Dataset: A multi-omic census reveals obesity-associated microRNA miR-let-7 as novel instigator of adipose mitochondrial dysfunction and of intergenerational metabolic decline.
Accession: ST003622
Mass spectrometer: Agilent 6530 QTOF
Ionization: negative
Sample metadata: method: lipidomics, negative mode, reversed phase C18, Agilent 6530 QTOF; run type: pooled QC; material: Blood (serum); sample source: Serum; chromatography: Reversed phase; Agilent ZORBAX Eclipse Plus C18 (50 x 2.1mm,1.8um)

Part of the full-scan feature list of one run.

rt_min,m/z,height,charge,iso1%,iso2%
12.86,179.059,7.1e2,-,-,-
12.86,930.989,6.1e2,-,-,-
12.86,657.016,5.7e2,-,-,-
12.86,219.008,5.6e2,-,-,-
12.86,1072.997,4.2e2,-,-,-
12.86,903.008,3.9e2,-,-,-
12.88,217.122,8.7e2,-,-,-
12.88,799.037,6.5e2,-,-,-
12.88,286.185,5.6e2,-,-,-
12.88,1080.991,5.0e2,-,-,-
12.88,1054.972,4.5e2,-,-,-
12.88,1119.007,4.1e2,-,-,-
12.92,197.963,7.4e2,-,-,-
12.92,203.101,7.1e2,-,-,-
12.92,1035.248,6.6e2,-,-,-
12.92,422.994,6.3e2,-,-,-
12.92,692.001,6.2e2,-,-,-
12.92,383.013,5.5e2,-,-,-
12.92,726.982,5.0e2,-,-,-
12.92,977.006,4.9e2,-,-,-
12.92,941.002,4.6e2,-,-,-
12.92,1020.990,4.5e2,-,-,-
12.92,687.005,9.3e2,-,-,-
12.92,319.231,9.0e2,-,-,-
12.92,620.030,5.6e2,-,-,-
12.92,1182.990,5.3e2,-,-,-
12.92,138.021,5.2e2,-,-,-
12.92,1012.980,5.0e2,-,-,-
12.92,481.167,4.8e2,-,-,-
12.93,613.006,1.3e3,-,-,-
12.93,504.999,1.2e3,-,-,-
12.93,605.001,1.0e3,-,-,-
12.93,353.212,7.5e2,-,-,-
12.93,134.048,6.9e2,-,-,-
12.93,182.989,6.2e2,-,-,-
12.93,359.189,5.7e2,-,-,-
12.93,302.998,5.6e2,-,-,-
12.93,499.168,4.9e2,-,-,-
12.93,540.002,4.6e2,-,-,-
12.96,119.155,1.1e3,-,-,-
12.96,613.015,7.0e2,-,-,-
12.96,867.017,6.5e2,-,-,-
12.96,385.004,6.2e2,-,-,-
12.96,939.009,5.0e2,-,-,-
12.96,385.176,4.3e2,-,-,-
12.96,523.329,4.2e2,-,-,-
13.02,113.989,1.1e3,-,-,-
13.02,325.185,6.5e2,-,-,-
13.02,327.116,5.6e2,-,-,-
13.02,881.031,5.1e2,-,-,-
13.02,984.006,4.5e2,-,-,-
13.02,1201.029,4.2e2,-,-,-
13.02,602.975,1.2e3,-,-,-
13.02,311.168,9.2e2,-,-,-
13.02,270.090,6.3e2,-,-,-
13.02,739.011,5.4e2,-,-,-
13.02,624.975,4.9e2,-,-,-
13.02,560.993,4.7e2,-,-,-
13.02,629.996,4.3e2,-,-,-
13.02,417.038,1.4e3,-,-,-
13.02,113.101,1.0e3,-,-,-
13.02,937.013,6.6e2,-,-,-
13.02,181.069,5.4e2,-,-,-
13.02,808.984,5.0e2,-,-,-
13.02,1177.775,5.0e2,-,-,-
13.02,909.014,4.9e2,-,-,-
13.02,627.208,4.8e2,-,-,-
13.06,225.024,1.2e3,-,-,-
13.06,100.999,1.2e3,-,-,-
13.06,203.029,8.0e2,-,-,-
13.06,197.967,6.6e2,-,-,-
13.06,401.132,5.8e2,-,-,-
13.06,483.136,5.7e2,-,-,-
13.06,285.031,4.8e2,-,-,-
13.06,261.133,4.7e2,-,-,-
13.06,441.254,4.6e2,-,-,-
13.12,389.033,1.3e3,-,-,-
13.12,775.018,8.0e2,-,-,-
13.12,449.015,6.5e2,-,-,-
13.12,793.008,6.2e2,-,-,-
13.12,363.248,6.0e2,-,-,-
13.12,776.613,5.5e2,-,-,-
13.12,376.099,5.4e2,-,-,-
13.12,991.010,5.3e2,-,-,-
13.12,348.966,4.9e2,-,-,-
13.12,965.993,4.8e2,-,-,-
13.12,888.996,4.5e2,-,-,-
13.12,830.965,4.1e2,-,-,-
13.12,241.217,6.2e2,-,-,-
13.12,514.327,4.7e2,-,-,-
13.12,1062.001,4.3e2,-,-,-
13.13,356.964,7.7e2,-,-,-
13.13,921.026,7.0e2,-,-,-
13.13,1176.991,5.8e2,-,-,-
13.13,882.026,4.9e2,-,-,-
13.13,1264.995,4.2e2,-,-,-
13.16,409.316,1.2e3,-,-,-
13.16,693.005,1.0e3,-,-,-
13.16,389.293,6.7e2,-,-,-
13.16,594.972,6.3e2,-,-,-
13.16,1125.048,6.0e2,-,-,-
13.16,940.998,5.4e2,-,-,-
13.16,1014.985,5.0e2,-,-,-
13.16,142.148,4.7e2,-,-,-
13.16,261.060,4.6e2,-,-,-
13.16,875.009,4.5e2,-,-,-
13.21,276.991,1.2e3,-,-,-
13.21,915.017,9.1e2,-,-,-
13.21,695.014,8.3e2,-,-,-
13.21,947.014,6.8e2,-,-,-
13.21,394.979,6.4e2,-,-,-
13.21,404.995,6.1e2,-,-,-
13.21,353.206,6.0e2,-,-,-
13.21,978.995,5.6e2,-,-,-
13.21,117.057,5.4e2,-,-,-
13.21,367.024,5.1e2,-,-,-
13.21,421.152,4.7e2,-,-,-
13.21,1029.028,4.4e2,-,-,-
13.21,1044.036,4.1e2,-,-,-
13.22,857.001,5.5e2,-,-,-
13.22,512.355,5.0e2,-,-,-
13.22,941.026,4.2e2,-,-,-
13.22,528.449,4.1e2,-,-,-
13.22,447.014,1.3e3,-,-,-
13.22,221.005,5.4e2,-,-,-
13.27,553.034,1.4e3,-,-,-
13.27,155.002,1.3e3,-,-,-
13.27,531.006,8.0e2,-,-,-
13.27,650.997,8.0e2,-,-,-
13.27,159.116,7.8e2,-,-,-
13.27,219.008,6.3e2,-,-,-
13.27,966.004,4.9e2,-,-,-
13.27,340.120,4.7e2,-,-,-
13.27,624.977,4.6e2,-,-,-
13.27,292.203,4.5e2,-,-,-
13.27,902.998,4.2e2,-,-,-
13.27,662.024,4.1e2,-,-,-
13.28,457.000,9.3e2,-,-,-
13.28,895.016,7.7e2,-,-,-
13.28,827.010,6.0e2,-,-,-
13.28,881.019,5.8e2,-,-,-
13.28,985.000,5.4e2,-,-,-
13.28,467.006,5.0e2,-,-,-
13.28,739.016,4.8e2,-,-,-
13.28,311.165,1.0e3,-,-,-
13.28,775.003,8.6e2,-,-,-
13.28,777.013,7.3e2,-,-,-
13.28,294.181,6.9e2,-,-,-
13.28,474.404,4.7e2,-,-,-
13.30,389.291,8.5e2,-,-,-
13.30,271.089,8.0e2,-,-,-
13.30,1060.991,6.8e2,-,-,-
13.30,547.011,6.6e2,-,-,-
13.30,142.116,6.3e2,-,-,-
13.30,949.003,6.3e2,-,-,-
13.30,134.049,5.9e2,-,-,-
13.30,212.087,5.3e2,-,-,-
13.30,393.171,5.1e2,-,-,-
13.30,691.993,5.0e2,-,-,-
13.32,307.996,1.0e3,-,-,-
13.32,636.013,9.7e2,-,-,-
13.32,363.985,7.3e2,-,-,-
13.32,609.994,6.7e2,-,-,-
13.32,198.039,6.1e2,-,-,-
13.32,538.022,5.6e2,-,-,-
13.32,233.028,5.6e2,-,-,-
13.32,1038.024,5.6e2,-,-,-
13.32,292.028,5.1e2,-,-,-
13.32,189.088,4.1e2,-,-,-
13.33,520.969,1.0e3,-,-,-
13.33,613.009,1.0e3,-,-,-
13.33,253.215,9.0e2,-,-,-
13.33,375.176,8.9e2,-,-,-
13.33,560.993,7.1e2,-,-,-
13.33,1648.990,5.8e2,-,-,-
13.33,932.999,5.4e2,-,-,-
13.33,1340.974,5.2e2,-,-,-
13.33,483.131,4.9e2,-,-,-
13.33,489.290,4.3e2,-,-,-
13.33,1067.011,4.0e2,-,-,-
13.33,283.031,1.4e3,-,-,-
13.33,146.969,8.7e2,-,-,-
13.33,356.970,7.2e2,-,-,-
13.33,270.090,7.1e2,-,-,-
13.33,523.333,5.1e2,-,-,-
13.33,1201.017,4.5e2,-,-,-
13.38,253.218,1.2e3,-,-,-
13.38,814.990,7.5e2,-,-,-
13.38,327.112,7.0e2,-,-,-
13.38,792.850,6.5e2,-,-,-
13.38,788.982,4.7e2,-,-,-
13.38,1024.029,4.4e2,-,-,-
13.40,446.199,8.2e2,-,-,-
13.40,702.026,7.0e2,-,-,-
13.40,531.016,6.6e2,-,-,-
13.40,792.863,6.2e2,-,-,-
13.40,732.019,5.5e2,-,-,-
13.40,939.008,5.4e2,-,-,-
13.40,970.998,5.2e2,-,-,-
13.40,169.019,5.1e2,-,-,-
13.40,182.989,4.8e2,-,-,-
13.41,240.098,1.4e3,-,-,-
13.41,687.001,1.1e3,-,-,-
13.41,309.175,7.3e2,-,-,-
13.41,859.012,6.5e2,-,-,-
13.44,447.032,1.4e3,-,-,-
13.44,217.123,7.5e2,-,-,-
13.44,200.972,5.1e2,-,-,-
13.44,1094.990,5.0e2,-,-,-
13.44,726.983,4.8e2,-,-,-
13.44,142.148,4.5e2,-,-,-
13.44,456.021,4.4e2,-,-,-
13.46,447.012,1.4e3,-,-,-
13.46,300.012,1.1e3,-,-,-
13.46,101.019,8.9e2,-,-,-
13.46,421.161,6.7e2,-,-,-
13.46,359.185,6.5e2,-,-,-
13.46,179.062,5.9e2,-,-,-
13.46,706.976,5.7e2,-,-,-
13.46,650.006,5.2e2,-,-,-
13.46,233.033,5.0e2,-,-,-
13.46,644.971,5.0e2,-,-,-
13.46,445.990,4.8e2,-,-,-
13.50,693.010,9.9e2,-,-,-
13.50,301.008,7.5e2,-,-,-
13.50,325.184,7.4e2,-,-,-
13.50,949.011,6.7e2,-,-,-
13.50,1201.035,6.1e2,-,-,-
13.50,221.001,6.0e2,-,-,-
13.50,374.996,6.0e2,-,-,-
13.50,94.986,4.6e2,-,-,-
13.50,621.999,4.6e2,-,-,-
13.52,529.006,1.2e3,-,-,-
13.52,821.007,4.6e2,-,-,-
13.52,834.018,4.3e2,-,-,-
13.52,784.027,4.2e2,-,-,-
13.57,271.085,1.0e3,-,-,-
13.57,113.989,9.6e2,-,-,-
13.57,174.001,6.4e2,-,-,-
13.57,139.007,6.4e2,-,-,-
13.57,306.217,6.2e2,-,-,-
13.57,537.202,5.1e2,-,-,-
13.57,1102.997,5.0e2,-,-,-
13.57,568.009,4.8e2,-,-,-
13.57,1161.014,4.8e2,-,-,-
13.57,661.018,4.8e2,-,-,-
13.57,482.146,4.3e2,-,-,-
13.57,1289.036,4.0e2,-,-,-
13.58,308.003,1.2e3,-,-,-
13.58,227.202,8.6e2,-,-,-
13.58,745.030,7.7e2,-,-,-
13.58,1080.976,7.2e2,-,-,-
13.58,568.993,7.1e2,-,-,-
13.58,1177.780,5.7e2,-,-,-
13.58,1039.002,5.0e2,-,-,-
13.58,624.975,4.9e2,-,-,-
13.58,1067.004,4.6e2,-,-,-
13.58,265.147,1.1e3,-,-,-
13.58,227.199,1.1e3,-,-,-
13.58,253.028,1.0e3,-,-,-
13.58,531.009,7.4e2,-,-,-
13.58,977.009,6.7e2,-,-,-
13.58,457.000,6.5e2,-,-,-
13.58,286.187,5.9e2,-,-,-
13.58,383.011,5.7e2,-,-,-
13.58,581.395,5.6e2,-,-,-
13.58,949.004,5.3e2,-,-,-
13.58,713.017,5.3e2,-,-,-
13.62,198.975,1.4e3,-,-,-
13.62,240.979,1.2e3,-,-,-
13.62,554.007,1.1e3,-,-,-
13.62,718.015,1.0e3,-,-,-
13.62,930.979,8.1e2,-,-,-
13.62,520.906,4.3e2,-,-,-
13.64,59.098,1.3e3,-,-,-
13.64,547.018,6.8e2,-,-,-
13.64,594.977,6.6e2,-,-,-
13.64,174.005,6.0e2,-,-,-
13.64,657.016,5.2e2,-,-,-
13.64,924.993,3.9e2,-,-,-
13.66,358.994,1.2e3,-,-,-
13.66,857.008,8.0e2,-,-,-
13.66,382.133,7.5e2,-,-,-
13.66,1015.011,5.8e2,-,-,-
13.66,1085.025,5.7e2,-,-,-
13.66,875.019,4.9e2,-,-,-
13.66,758.986,4.4e2,-,-,-
13.70,449.012,8.9e2,-,-,-
13.70,769.005,8.6e2,-,-,-
13.70,356.965,7.6e2,-,-,-
13.70,422.995,7.3e2,-,-,-
13.70,1031.004,7.0e2,-,-,-
13.70,777.023,6.2e2,-,-,-
13.70,938.005,6.0e2,-,-,-
13.70,958.986,5.7e2,-,-,-
13.70,1060.991,4.7e2,-,-,-
13.70,1185.006,4.6e2,-,-,-
13.70,1053.003,4.5e2,-,-,-
13.75,209.005,8.5e2,-,-,-
13.75,363.135,7.1e2,-,-,-
13.75,301.006,7.0e2,-,-,-
13.75,777.004,6.8e2,-,-,-
13.75,514.323,6.4e2,-,-,-
13.75,1176.992,5.5e2,-,-,-
13.75,856.000,4.4e2,-,-,-
13.75,670.000,4.0e2,-,-,-
13.77,225.996,1.1e3,-,-,-
13.77,352.214,1.1e3,-,-,-
13.77,551.286,7.6e2,-,-,-
13.77,303.002,6.1e2,-,-,-
13.77,774.006,5.4e2,-,-,-
13.77,758.028,5.4e2,-,-,-
13.77,448.035,5.2e2,-,-,-
13.77,888.997,5.2e2,-,-,-
13.77,1103.008,5.1e2,-,-,-
13.82,100.999,1.4e3,-,-,-
13.82,307.999,1.0e3,-,-,-
13.82,154.999,9.4e2,-,-,-
13.82,613.017,8.4e2,-,-,-
13.82,739.021,7.1e2,-,-,-
13.82,359.184,5.0e2,-,-,-
13.82,650.020,4.9e2,-,-,-
13.82,327.114,4.7e2,-,-,-
13.82,1040.019,4.4e2,-,-,-
13.83,225.027,1.1e3,-,-,-
13.83,695.014,7.6e2,-,-,-
13.83,284.268,7.4e2,-,-,-
13.83,1648.979,6.2e2,-,-,-
13.83,181.073,5.5e2,-,-,-
13.83,726.977,4.7e2,-,-,-
13.83,474.403,4.1e2,-,-,-
13.83,950.012,4.0e2,-,-,-
13.86,732.993,6.8e2,-,-,-
13.86,830.963,4.6e2,-,-,-
13.86,784.033,4.5e2,-,-,-
13.86,292.201,4.4e2,-,-,-
13.88,365.024,1.2e3,-,-,-
13.88,650.987,9.2e2,-,-,-
13.88,851.008,6.9e2,-,-,-
13.88,239.004,6.2e2,-,-,-
13.88,814.986,6.0e2,-,-,-
13.88,301.012,5.9e2,-,-,-
13.88,859.019,5.4e2,-,-,-
13.88,99.006,5.1e2,-,-,-
13.89,276.994,1.4e3,-,-,-
13.89,241.097,7.6e2,-,-,-
13.89,134.047,7.5e2,-,-,-
13.89,155.078,6.7e2,-,-,-
13.89,1079.009,5.7e2,-,-,-
13.95,311.164,8.6e2,-,-,-
13.95,400.143,7.2e2,-,-,-
13.95,896.994,6.9e2,-,-,-
13.95,322.988,5.8e2,-,-,-
13.95,1021.001,5.0e2,-,-,-
13.95,155.029,9.3e2,-,-,-
13.95,633.308,7.0e2,-,-,-
13.95,739.004,5.2e2,-,-,-
13.95,303.007,5.2e2,-,-,-
13.95,189.086,4.7e2,-,-,-
13.95,455.204,4.6e2,-,-,-
13.95,719.009,4.4e2,-,-,-
13.95,200.972,4.0e2,-,-,-
13.95,209.002,8.1e2,-,-,-
13.95,748.957,5.7e2,-,-,-
13.95,170.009,5.3e2,-,-,-
13.95,549.008,4.8e2,-,-,-
13.95,1347.010,4.7e2,-,-,-
13.95,1020.007,4.4e2,-,-,-
13.98,529.036,1.1e3,-,-,-
13.98,457.000,7.1e2,-,-,-
13.98,568.989,6.8e2,-,-,-
13.98,793.019,5.8e2,-,-,-
13.98,657.017,5.0e2,-,-,-
13.99,745.031,8.6e2,-,-,-
13.99,1080.993,8.1e2,-,-,-
13.99,389.288,7.7e2,-,-,-
13.99,792.861,7.6e2,-,-,-
13.99,1044.053,6.9e2,-,-,-
13.99,203.103,6.2e2,-,-,-
13.99,923.007,5.1e2,-,-,-
13.99,306.215,4.8e2,-,-,-
13.99,1035.336,4.7e2,-,-,-
13.99,509.026,4.2e2,-,-,-
14.03,423.117,8.6e2,-,-,-
14.03,256.234,7.0e2,-,-,-
14.03,465.020,6.8e2,-,-,-
14.03,1040.025,5.5e2,-,-,-
14.03,941.014,5.1e2,-,-,-
14.03,219.002,4.5e2,-,-,-
14.03,808.982,4.3e2,-,-,-
14.05,687.010,9.0e2,-,-,-
14.05,799.032,8.6e2,1,78,-
14.05,142.118,6.9e2,-,-,-
14.05,979.000,6.6e2,-,-,-
14.05,732.025,6.0e2,-,-,-
14.05,1116.975,5.8e2,-,-,-
14.05,400.148,5.5e2,-,-,-
14.05,361.124,5.0e2,-,-,-
14.05,912.964,4.3e2,-,-,-
14.05,174.005,4.0e2,-,-,-
